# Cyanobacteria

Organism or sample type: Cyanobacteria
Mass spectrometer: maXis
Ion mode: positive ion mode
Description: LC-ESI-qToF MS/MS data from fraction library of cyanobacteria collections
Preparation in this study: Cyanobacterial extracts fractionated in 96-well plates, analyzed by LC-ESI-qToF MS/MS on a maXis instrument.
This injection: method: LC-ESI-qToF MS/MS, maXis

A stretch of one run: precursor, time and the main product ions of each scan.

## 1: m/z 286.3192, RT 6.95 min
284.3311:999 180.0601:168 116.1199:148 94.0767:143 131.0937:136 247.9011:133 221.1858:131 224.2140:128 123.1167:126 200.1172:121 211.0873:121 245.8942:121 252.1888:118 267.2040:113 173.1417:111 170.1003:108 256.1120:108 175.0158:106 228.1364:106 97.9952:103 227.1818:103 268.2228:103

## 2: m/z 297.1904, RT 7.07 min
295.2263:999 281.2465:581 263.2301:546 155.1062:517 207.1713:453 251.2007:447 158.9603:412 135.1145:366 105.0682:348 169.0559:337 127.0546:331 166.1302:314 133.1033:296 139.0134:296 181.1238:296 185.0945:290 203.1801:290 235.2491:290 113.1060:285 127.0725:285 183.1320:285 252.2135:285

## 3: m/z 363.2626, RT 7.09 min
297.1789:999 277.2132:763 319.2250:631 361.2741:516 251.2159:505 361.2316:505 149.1292:461 286.3112:428 306.1006:340 213.1263:324 153.0982:307 346.2433:307 95.0883:291 239.0690:285 117.0755:280 310.2426:280 209.1948:274 225.1317:269 301.2200:263 291.2365:258 304.1303:258 255.2268:252

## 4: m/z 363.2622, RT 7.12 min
361.2330:999 297.1846:642 63.0694:409 151.0370:409 291.2423:409 331.7612:350 319.2288:337 325.2134:331 154.0771:318 270.2427:311 293.2250:305 323.2467:298 306.1252:292 346.3022:272 320.2252:259 256.8728:253 273.0823:253 320.2813:253 361.3641:253 286.3133:247 316.2601:247 209.8197:240

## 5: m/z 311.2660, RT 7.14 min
309.2415:999 309.2069:898 213.2428:685 169.0663:606 282.2047:595 309.1321:584 184.1052:573 137.0664:550 237.1843:539 269.1190:539 235.0170:528 214.0570:494 275.1642:494 229.0714:483 232.0529:483 228.8907:449 309.1621:449 111.1197:438 162.8871:438 158.9704:427 271.3134:427 149.1488:415

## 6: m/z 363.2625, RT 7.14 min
327.2662:999 361.2410:818 329.2695:676 253.2317:601 328.2596:421 361.3568:421 210.1861:375 325.1548:375 243.1624:368 254.2289:368 281.2297:368 345.2265:368 344.2513:346 158.9603:338 233.1421:338 289.1448:338 200.1112:315 285.0895:315 297.1975:315 325.2531:315 247.1963:308 283.1710:308

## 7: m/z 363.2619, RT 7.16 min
361.2332:999 327.2622:770 297.1711:495 253.2238:403 158.9606:334 159.1187:307 123.0417:261 127.1221:257 296.6972:252 276.2614:248 147.1152:243 231.2146:234 125.0980:220 293.2166:215 143.0845:211 149.0276:211 183.1378:211 231.1904:211 298.1691:211 306.1329:211 142.0773:206 189.1661:206

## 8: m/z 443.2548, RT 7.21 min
441.2213:999 425.3370:782 441.3372:733 219.0622:713 288.1358:467 353.1976:338 176.1488:322 119.0087:318 233.0720:302 343.1666:270 220.0623:266 155.0845:262 409.3508:262 273.1104:254 440.2497:246 330.2626:242 361.2808:242 113.9645:238 238.0550:238 243.1714:238 157.1028:234 362.2609:230

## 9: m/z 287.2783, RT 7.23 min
213.2199:999 268.2998:962 259.0621:812 144.1024:787 183.1188:762 255.2439:762 133.1012:749 160.1265:699 185.1597:699 285.1000:675 124.1253:662 219.2137:662 285.1783:637 151.1112:625 172.2188:612 113.1422:587 239.7807:574 163.1413:562 219.0694:562 240.1073:550 128.1109:525 174.1483:525

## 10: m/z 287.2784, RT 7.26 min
255.2486:999 256.2426:712 285.2947:666 138.8167:601 91.0488:546 165.0017:537 128.1065:527 137.1319:509 133.9795:490 220.9297:481 284.3416:462 271.2321:453 285.2714:453 268.2620:444 216.1525:435 195.1837:425 255.1356:425 223.2082:416 147.1176:407 98.0996:398 215.0541:379 237.2295:379

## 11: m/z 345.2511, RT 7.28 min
343.2238:999 315.2668:546 137.1341:427 316.2607:427 255.2402:422 248.1797:312 239.1926:307 233.1150:302 327.2118:281 343.3075:260 147.1175:255 281.1897:255 305.2457:255 341.2022:255 313.2536:250 135.0824:245 329.2518:245 301.1417:239 205.0894:234 302.1774:234 141.1302:229 184.2053:229

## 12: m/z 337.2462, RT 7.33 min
263.1623:999 222.1600:333 264.1642:200 236.1381:167 251.1624:160 331.1825:137 98.0405:121 258.1792:121 151.0771:119 319.2354:119 262.1627:117 206.1251:115 252.1730:113 179.1062:110 214.0661:110 167.1063:108 179.0711:108 240.1105:108 121.0587:106 223.1291:106 238.9928:106 321.2405:106

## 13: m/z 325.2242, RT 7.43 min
323.2538:999 307.2681:190 285.2827:168 277.1868:156 135.0798:99 197.2369:94 175.1497:91 194.1949:89 177.1696:88 109.1011:84 285.2071:84 141.0686:82 178.9802:82 279.2303:79 151.0156:77 244.0535:77 119.9670:76 245.0833:76 309.1051:76 157.0996:74 211.1495:72 285.1768:72

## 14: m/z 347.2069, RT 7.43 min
345.2351:999 227.1933:843 129.0559:830 247.1431:804 249.1613:791 192.1709:752 269.1451:687 304.1445:674 305.1306:649 97.0363:635 209.0425:623 195.1331:610 295.0814:610 345.1776:584 340.6544:571 229.0472:519 309.1576:519 331.2904:519 219.2251:506 242.1056:506 149.0953:493 257.2493:493

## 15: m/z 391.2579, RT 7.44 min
323.2648:999 149.0222:892 389.2664:854 262.1717:796 154.1340:543 123.0116:514 337.1788:504 293.1748:495 226.2258:485 175.1181:475 158.1186:446 179.0707:446 251.0711:446 177.1140:427 303.2362:417 321.2363:408 143.0842:398 270.1807:398 194.1589:388 281.1830:388 290.1707:388 344.1818:388

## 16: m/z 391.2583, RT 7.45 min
149.0246:999 323.2564:988 389.2664:929 389.1339:906 262.1779:895 389.1743:732 267.1646:720 343.1856:697 150.0226:674 119.0797:650 155.0815:650 350.2572:650 200.1197:639 231.1145:627 244.1718:627 249.1866:604 388.3012:604 331.2726:593 191.1107:569 204.0877:569 221.1263:569 309.2068:558

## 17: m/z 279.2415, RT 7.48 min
251.2357:999 223.2052:518 110.1052:416 177.1277:384 109.0998:370 123.1186:370 237.1870:356 252.2426:356 239.9966:319 261.2211:319 254.0595:291 179.1442:282 165.1251:277 111.0759:264 185.1572:264 223.1640:264 243.2050:264 187.1577:254 210.1664:254 105.0731:250 165.1653:250 159.1185:227

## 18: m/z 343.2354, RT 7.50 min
341.1977:999 149.0567:853 341.2397:786 341.1496:685 289.2028:606 131.0914:595 304.2318:573 171.0252:561 219.0665:561 109.1053:539 175.0079:539 192.0113:528 281.1835:528 318.1671:528 173.0186:505 186.1139:505 271.1303:505 133.0962:494 200.0580:494 212.0537:494 229.0838:494 201.0892:471

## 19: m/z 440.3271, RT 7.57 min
310.1785:999 311.1817:229 422.2972:169 437.2378:168 281.1870:156 310.2362:137 405.2813:110 366.2412:91 299.1353:89 310.7240:89 135.1172:87 312.1913:87 401.3835:86 438.2958:86 438.2097:84 240.1423:82 307.2166:82 317.1826:82 402.2489:82 323.1996:80 159.1163:79 215.0804:79

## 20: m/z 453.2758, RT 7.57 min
325.1783:999 326.1793:406 316.2206:211 109.0951:164 319.2205:151 451.3194:149 229.2190:137 413.2537:130 421.3235:120 326.2266:116 359.1731:116 211.2041:97 158.9682:95 211.0614:95 317.2277:93 348.1388:91 209.1265:89 244.2095:89 368.2428:89 320.2360:87 397.1896:87 173.1336:85

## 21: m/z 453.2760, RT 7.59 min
325.1764:999 326.1807:402 327.1795:169 450.3092:150 229.2221:143 245.1148:92 335.1586:92 177.1329:81 315.9424:81 209.1867:79 226.1842:78 183.1404:76 135.0431:73 139.0840:71 380.2923:71 113.9647:70 244.1813:70 122.1055:68 221.1178:68 267.1583:68 168.0669:67 383.2971:67

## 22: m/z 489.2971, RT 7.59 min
319.1853:999 487.2675:970 427.2452:883 441.2317:644 381.2027:637 399.2609:550 441.3138:478 105.0692:470 367.2308:449 487.1225:434 131.0458:420 137.1294:420 201.0835:413 470.3068:384 126.9942:377 247.1320:377 359.2363:377 217.2710:369 359.1584:369 301.2065:362 261.1894:355 453.2415:355

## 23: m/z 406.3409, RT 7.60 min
317.1773:999 192.1423:946 207.0990:806 389.3139:795 363.3000:634 318.1857:623 235.1752:612 149.0907:602 303.2297:602 319.1757:602 177.1461:580 327.2299:569 123.0946:559 268.1933:548 282.7133:548 336.2521:548 349.1691:548 249.1523:527 278.1127:527 372.2656:516 193.9791:505 273.2703:505

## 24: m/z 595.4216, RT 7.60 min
317.1784:999 335.1894:639 318.1818:319 336.1907:301 319.2196:238 323.1931:205 301.2020:136 321.2446:129 265.1720:111 162.0151:103 283.1751:103 429.2359:103 569.3832:101 511.3557:99 245.1044:92 415.2596:92 593.3177:90 259.1357:89 295.1741:87 217.1010:85 302.2225:85 384.1350:85

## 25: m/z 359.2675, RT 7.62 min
357.2089:999 186.1545:818 317.1758:818 273.1880:625 340.2071:591 357.1529:591 335.1834:556 345.2490:545 137.1061:534 320.2676:534 357.2461:523 211.2085:511 323.2151:511 91.0544:500 193.0547:500 267.2785:500 357.3194:500 121.0635:488 176.1476:488 220.8869:488 337.2048:488 342.2540:488

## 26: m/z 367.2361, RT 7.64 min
309.2215:999 365.2653:627 227.1814:500 365.1990:426 329.2213:377 365.3264:353 349.2927:328 200.0723:318 216.1380:299 334.2313:299 121.1053:279 310.2228:279 151.1457:274 287.3217:274 280.7737:269 278.0899:264 318.1959:264 311.1661:259 334.2710:245 340.2370:245 147.1201:235 347.1745:235

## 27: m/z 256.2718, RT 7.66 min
227.0918:999 193.0797:968 173.1391:812 238.1386:780 254.1830:780 112.0824:749 149.1247:718 211.1277:687 153.9837:671 238.2522:671 151.1088:640 195.9152:640 254.2718:624 200.1706:609

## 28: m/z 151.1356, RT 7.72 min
135.1037:999 136.1053:326 134.0955:307 120.0783:184 122.0592:109 91.0581:94 148.1108:94 94.0610:84 137.0980:82 148.9497:77

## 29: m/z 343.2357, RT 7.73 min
229.1937:999 341.2091:781 237.1500:553 203.1777:537 301.2166:467 313.2252:457 121.0977:436 187.1492:414 157.1026:361 327.1953:345 341.2631:330 131.0862:324 163.1133:314 179.1108:314 292.1194:303 161.0592:298 239.1802:292 269.2432:287 326.1868:287 149.1401:282 176.0171:282 324.3354:282

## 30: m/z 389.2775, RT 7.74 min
387.2498:999 309.6793:967 182.9707:951 353.3131:951 319.2145:888 304.1874:856 247.2027:840 294.1835:825 149.0242:793 117.0693:777 355.3016:777 387.1468:745 207.1114:729 289.1754:729 264.1264:713 234.1914:682 144.0426:666 263.1670:666 309.2208:666 147.0860:650 167.0367:650 324.2101:602

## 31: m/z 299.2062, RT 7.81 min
251.2041:999 237.2206:738 238.2256:649 256.2369:507 171.1370:434 220.2122:366 157.1098:340 121.0994:335 143.1154:335 253.2151:324 163.1526:319 283.2604:314 155.1138:309 197.1143:293 95.0835:282 272.2320:277 281.2499:277 154.1317:272 205.1958:267 139.1153:261 209.2327:261 215.0977:261

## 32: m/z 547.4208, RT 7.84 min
311.1892:999 293.1796:960 329.1986:358 312.1952:309 294.1808:201 235.1293:109 545.3585:107 237.2292:100 475.2609:98 322.2392:96 330.1985:89 292.2321:84 313.1979:80 297.1801:72 144.0855:68 222.1213:65 219.2075:62 403.2420:61 320.2297:60 269.1354:59 177.1221:54 545.3225:54

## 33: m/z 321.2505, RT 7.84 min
319.2234:999 319.1326:135 121.0284:90 159.1129:90 176.1543:85 252.2389:82 252.1789:77 273.1779:77 194.1257:75 297.2281:75 111.0463:72 279.0155:72 279.2382:72 277.2173:70 279.0721:70 305.2871:70 319.2737:69 228.9600:67 278.2119:67 227.1664:65 194.0259:64 228.8757:64

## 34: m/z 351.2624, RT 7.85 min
349.2456:999 249.1487:276 311.1532:233 309.1478:232 333.2742:130 191.1464:107 199.0263:98 235.1066:98 250.1481:92 329.1640:92 349.1909:86 163.9935:82 330.1654:82 237.1415:80 327.1694:78 307.1353:77 169.0146:71 333.2429:66 310.2061:65 187.0078:64 205.0379:64 189.0891:63

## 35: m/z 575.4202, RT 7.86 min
299.1954:999 573.2993:760 573.3778:201 205.1216:196 278.2049:186 281.0968:154 300.2032:154 573.4313:138 549.4549:128 201.1513:126 551.4559:105 208.1292:101 130.1637:98 205.1550:93 279.2092:88 403.2439:86 449.2353:86 281.1767:85 214.1330:83 248.1485:83 275.1676:83 301.1927:83

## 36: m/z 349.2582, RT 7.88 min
249.1460:999 303.1081:846 347.2527:819 165.0806:805 246.8243:777 271.1496:763 329.2334:722 147.1149:707 271.1037:707 281.1697:707 200.1619:694 293.2321:694 112.0465:680 325.1742:666 164.1464:652 305.2072:652 313.0421:638 328.1766:638 137.0571:611 314.2823:611 327.1971:611 347.1928:611

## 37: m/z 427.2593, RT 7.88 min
345.2365:999 389.2066:730 424.3008:658 273.1318:492 315.1152:492 301.1384:460 352.2683:444 425.3370:420 311.3072:412 231.2203:404 424.2640:396 289.2159:380 363.1744:372 385.1813:372 409.2969:372 289.1009:365 349.2525:365 340.1371:357 346.2347:357 191.1521:349 259.1707:349 136.9220:341

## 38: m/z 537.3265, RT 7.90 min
440.2556:999 202.0629:639 442.2558:497 204.0606:243 408.2289:240 441.2593:218 505.2799:216 171.0208:170 173.0175:134 170.0370:130 507.2801:110 166.0865:89 506.2830:70 443.2526:68 409.2291:67 203.0642:61 268.0749:57 269.0795:53 410.2243:52 232.0991:43 473.2498:40 444.2609:38

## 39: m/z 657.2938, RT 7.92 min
550.2914:999 551.2974:524 536.2701:367 361.2017:329 552.3177:302 578.2893:276 549.2585:268 579.3094:260 655.3900:222 404.1533:214 425.0620:207 632.2930:203 459.2494:191 574.3077:191 403.3138:188 525.3208:188 211.0579:184 531.2330:184 548.1292:184 528.2659:180 611.2266:180 235.1451:176

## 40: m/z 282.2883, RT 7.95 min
163.1497:999 265.2549:856 247.2416:849 245.2274:803 135.1144:698 128.1080:691 111.1202:661 217.1977:638 121.0993:601 191.1742:556 142.1306:548 170.1533:518 184.1736:518 123.1144:481 91.0544:436 243.1162:428 111.0833:405 117.0242:405 250.1078:405 189.1653:390 263.2374:390 165.1191:375

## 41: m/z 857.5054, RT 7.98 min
440.2309:999 442.2322:418 441.2373:175 443.2309:137 441.3231:51 226.9576:43 447.2091:43 443.3093:43 605.2750:42 184.1081:41 764.4745:37 453.1819:34 435.3367:33 467.1407:33 456.2746:32 797.2723:32 373.9601:31 415.2756:31 761.8145:31 299.1968:30 439.3139:30 453.8683:30

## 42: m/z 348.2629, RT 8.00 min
346.2415:999 345.2460:252 305.2074:192 327.1628:145 91.0563:134 159.0909:132 345.3044:112 147.0861:110 333.2502:108 141.0947:105 190.1275:105 93.0701:103 235.1392:101 281.1665:101 309.2138:99 119.0840:95 220.0007:95 310.1451:93 283.2118:91 160.1289:89 293.1676:89 195.1222:87

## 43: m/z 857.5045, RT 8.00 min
440.2317:999 441.2329:390 442.2301:359 443.2300:66 441.3195:36 440.3570:29 209.1204:29 377.1523:27 339.0264:26 445.2214:26 854.7316:26 650.0148:25 312.1910:24 177.1169:23 226.9627:23 317.1705:23 729.1871:23 224.0797:22 227.0676:22 270.1548:22 291.1104:22 485.0809:21

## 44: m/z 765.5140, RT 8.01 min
440.2327:999 345.2402:574 348.2514:372 346.2391:314 442.2271:310 441.2336:277 443.2331:209 349.2574:127 351.2574:118 158.9604:87 441.2946:78 347.2509:75 456.2873:61 290.1099:58 121.1029:53 405.2582:52 449.3109:52 164.0777:51 348.3254:51 375.0919:50 375.2615:50 379.2918:50

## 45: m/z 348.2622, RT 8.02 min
346.2425:999 345.2506:348 305.2023:259 240.0826:200 181.0705:196 157.0225:189 194.1204:189 259.2046:185 307.2580:185 122.1033:181 249.1931:181 325.6734:181 188.9362:178 308.2562:178 324.1672:178 317.1671:174 143.0963:170 163.0829:170 175.1447:170 297.0946:166 169.1234:163 309.1510:159

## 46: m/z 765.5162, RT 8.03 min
440.2315:999 345.2404:635 442.2325:512 348.2501:361 349.2656:236 443.2317:216 441.2358:213 351.2642:157 347.2518:103 350.2781:103 342.3792:98 346.2413:91 405.2744:84 226.9508:79 221.1264:76 379.1757:73 636.3172:73 301.9423:72 356.1084:72 453.2583:68 704.0409:68 406.2722:65

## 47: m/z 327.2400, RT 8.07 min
255.2442:999 325.2647:583 269.2564:479 301.2946:368 325.3252:368 266.2031:347 123.1188:312 197.1339:305 304.8983:305 325.1674:299 285.2007:292 282.2018:285 325.2140:278 227.2445:271 273.2625:271 139.1097:264 310.2924:264 130.0820:257 275.9505:257 107.0475:243 286.3087:243 287.1947:187

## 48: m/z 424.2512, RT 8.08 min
421.2491:999 345.2305:835 422.2520:824 349.2135:700 214.0951:639 97.9636:618 128.1109:608 368.2232:566 296.1437:556 171.1344:536 421.1668:525 365.2972:515 388.2634:515 335.2471:505 328.1483:494 266.2128:484 311.1902:474 355.1255:474 357.1454:474 386.2809:474 107.0907:453 207.1013:453

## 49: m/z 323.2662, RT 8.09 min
321.2400:999 277.2169:556 278.2150:255 175.1098:224 133.1104:147 145.0497:140 259.2101:127 304.6726:127 265.1720:124 187.8358:122 277.0654:122 303.2956:122 308.2982:122 241.1968:118 188.1279:115 161.1275:113 279.2242:111 280.1869:111 151.1104:109 306.2581:106 207.1774:104 186.2333:102

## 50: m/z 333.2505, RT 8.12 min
331.2203:999 107.0844:467 317.2767:362 97.9950:321 121.0656:321 292.2650:310 217.0040:304 105.0744:298 204.0848:292 251.2037:281 161.0188:274 199.1499:274 272.8689:269 225.0903:263 145.0974:257 149.0274:257 280.2698:257 190.1713:251 239.2399:245 161.0945:239 227.1785:239 286.2295:239

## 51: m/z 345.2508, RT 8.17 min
269.2624:999 343.2184:919 343.2984:642 211.1212:526 299.1582:508 150.1293:455 183.1048:455 123.0765:446 303.2370:428 194.2002:419 302.2043:419 181.9357:410 243.2706:410 285.1468:410 183.0349:392 270.2784:392 319.1854:384 283.2682:375 104.0874:357 235.0929:357 279.0749:357 306.2851:357

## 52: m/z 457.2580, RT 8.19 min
421.2658:999 422.2708:293 337.2027:165 455.2581:122 269.2041:101 411.2718:101 153.0272:93 396.2855:93 424.2753:92 187.9120:90 234.1428:90 413.2679:88 351.2670:86 385.2547:86 297.2111:84 198.7684:83 421.1708:83 324.1349:81 423.7263:81 455.2962:81 357.7245:79 414.1453:77

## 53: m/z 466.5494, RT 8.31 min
383.1645:999 173.0787:799 194.1702:799 242.2947:768 158.9654:737 171.0588:737 174.9919:737 463.7929:722 157.0798:707 243.2835:707 338.2539:707 355.2266:707 367.0710:661 421.2768:661 451.3626:661 418.3094:646 193.1514:630 396.8717:630 431.8197:615 213.1442:599 423.2823:599 296.9642:584

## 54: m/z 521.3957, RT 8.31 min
335.2526:999 309.1613:933 285.1703:854 447.3406:775 271.1694:671 481.2807:671 377.2874:657 479.3541:657 318.1420:631 199.0574:605 249.1364:605 335.7340:605 121.0656:592 159.1110:579 310.1661:579 319.2252:579 223.0831:565 462.2218:565 518.4315:565 519.3770:565 169.1259:552 173.0891:552

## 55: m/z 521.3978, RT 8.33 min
335.2536:999 276.1913:848 519.2752:604 239.0999:495 130.1589:470 93.0661:453 488.7679:453 504.3096:445 267.1155:436 404.0392:428 480.4688:428 397.9699:420 481.2845:411 484.2741:411 493.3306:411 263.0635:403 447.3402:403 354.3194:394 503.3110:394 195.1414:378 231.1778:378 299.2033:378

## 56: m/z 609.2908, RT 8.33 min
531.2309:999 591.2478:589 472.2148:575 476.2351:568 516.2405:532 504.2521:510 515.2425:496 522.2686:489 559.2255:474 549.2461:467 593.2856:453 577.2362:439 535.2296:417 550.2487:410 127.0321:403 477.2165:403 548.2548:403 455.6751:395 592.2793:395 437.2477:381 542.8229:367 471.2124:359

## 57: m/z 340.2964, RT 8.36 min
237.2208:999 294.2423:268 238.2265:196 121.1008:116 135.1159:73 97.1022:71 139.1139:66 322.2736:65 295.2396:64 338.1166:61 323.2744:51 113.1018:51 113.1187:47 219.2066:47 153.1303:42 195.1803:40 301.2094:40 177.1590:37 141.1347:36 313.3235:36 111.1196:35 164.1488:34

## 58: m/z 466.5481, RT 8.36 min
464.3591:999 375.8817:932 171.1445:915 383.1640:915 430.3771:899 117.0734:882 243.2846:882 392.3936:865 451.3368:832 464.4181:816 408.2951:799 130.1610:782 349.2411:782 394.2283:782 119.0839:766 307.2192:766 428.3988:749 350.2084:732 365.1559:732 309.9380:716 447.3895:716 464.3015:716

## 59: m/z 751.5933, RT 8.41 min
362.2678:999 412.2975:330 363.2702:294 413.2987:126 365.2846:125 273.0352:114 413.1881:102 226.9500:81 407.2809:70 364.2709:68 414.1913:68 415.2576:61 379.2226:58 394.2728:56 394.3044:53 343.2562:50 362.7393:50 367.1288:49 121.1030:48 401.2678:48 749.5164:47 278.1395:46

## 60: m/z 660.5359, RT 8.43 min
321.2416:999 362.2666:501 322.2462:234 363.2697:85 279.1963:72 319.2290:60 360.2657:57 364.2753:49 321.3087:42 396.2386:40 365.2776:39 504.1592:38 657.3701:37 328.2278:35 235.1214:34 290.8530:34 384.2368:34 311.2397:33 355.2385:33 320.2534:32 383.6911:31 137.1063:30

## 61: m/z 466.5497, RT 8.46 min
197.0865:999 427.3898:807 124.0766:653 380.1955:628 438.3059:628 409.3177:589 419.3033:589 463.3137:577 191.0450:563 387.2828:563 394.1620:563 156.0817:551 165.1269:551 202.0553:538 464.3216:538 151.1529:525 464.7640:525 131.0846:512 175.0605:512 205.1187:512 409.2606:512 413.8016:512

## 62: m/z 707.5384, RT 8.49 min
321.2410:999 409.2695:725 410.2743:207 322.2446:189 411.2648:73 378.3126:49 587.2679:40 413.1712:39 170.1054:35 319.2264:35 412.2673:35 645.4535:35 705.4659:34 158.9631:34 377.2943:34 407.3077:34 349.1750:33 322.1826:32 515.6951:31 559.2856:30 364.9286:30 450.2987:30

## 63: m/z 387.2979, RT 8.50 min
299.2703:999 300.2718:285 327.2645:183 267.2415:143 239.2527:66 205.1968:63 268.2470:62 247.2082:46 240.2395:44 301.2714:40 321.2376:40 355.3806:31 210.2152:31 385.2470:30 103.0511:30 165.0629:30 385.2996:30 97.0717:28 271.1696:28 333.2092:28 176.0991:27 127.0888:26
